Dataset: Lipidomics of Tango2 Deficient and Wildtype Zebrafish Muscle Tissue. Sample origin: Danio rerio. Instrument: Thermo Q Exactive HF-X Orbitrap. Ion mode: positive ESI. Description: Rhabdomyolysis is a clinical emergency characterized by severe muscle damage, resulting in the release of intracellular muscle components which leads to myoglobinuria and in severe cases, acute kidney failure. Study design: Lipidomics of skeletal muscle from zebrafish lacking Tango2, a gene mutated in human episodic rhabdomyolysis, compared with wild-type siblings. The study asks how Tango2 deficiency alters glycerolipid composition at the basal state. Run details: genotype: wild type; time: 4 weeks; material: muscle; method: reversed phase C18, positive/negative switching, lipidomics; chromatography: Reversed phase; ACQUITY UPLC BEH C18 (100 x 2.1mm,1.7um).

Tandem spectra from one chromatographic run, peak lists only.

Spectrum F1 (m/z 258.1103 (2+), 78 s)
#Product m/z|Abund
86.0971|5
104.1075|100
125.0002|7
184.0736|8
258.1097|21

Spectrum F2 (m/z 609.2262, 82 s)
#Product m/z|Abund
174.8866|4
217.2651|1
217.2905|2
609.2264|100

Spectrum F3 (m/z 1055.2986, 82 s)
#Product m/z|Abund
73.0475|48
91.0579|53
167.0556|57
225.0432|54
239.0953|74
299.0621|100
300.0627|37
355.0703|67
356.0710|36
359.0291|58

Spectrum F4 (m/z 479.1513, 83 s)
#Product m/z|Abund
97.0112|100
479.1512|7

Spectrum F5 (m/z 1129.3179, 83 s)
#Product m/z|Abund
91.0579|51
167.0556|58
225.0431|66
239.0952|100
285.0096|37
299.0622|100
355.0705|92
356.0709|38
359.0291|90
360.0290|37

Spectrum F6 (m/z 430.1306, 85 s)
#Product m/z|Abund
97.0112|100
430.1309|6

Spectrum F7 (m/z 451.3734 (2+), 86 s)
#Product m/z|Abund
218.4247|1
436.3687|14
436.8697|7
451.3735|100

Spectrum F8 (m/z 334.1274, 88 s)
#Product m/z|Abund
294.1151|100
314.1214|75
334.1277|38

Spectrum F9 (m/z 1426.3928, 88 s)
#Product m/z|Abund
149.0449|35
167.0555|55
221.0853|29
225.0431|69
239.0950|92
285.0095|30
299.0620|100
300.0627|29
355.0705|62
359.0296|63

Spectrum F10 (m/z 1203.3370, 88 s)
#Product m/z|Abund
167.0557|62
221.0846|33
225.0430|60
239.0952|89
285.0091|32
299.0621|100
300.0630|36
355.0701|63
359.0287|83
360.0297|31

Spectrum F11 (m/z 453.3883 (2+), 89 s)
#Product m/z|Abund
215.7711|1
215.7979|1
399.3269|1
437.8763|4
438.3792|1
443.8779|1
444.3849|3
444.8870|1
453.3884|100

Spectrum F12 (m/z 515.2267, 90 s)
#Product m/z|Abund
123.0417|25
123.0810|27
133.1015|23
139.0155|32
147.0810|100
163.0762|57
184.0740|32
213.0536|26
271.0952|39
515.2306|77
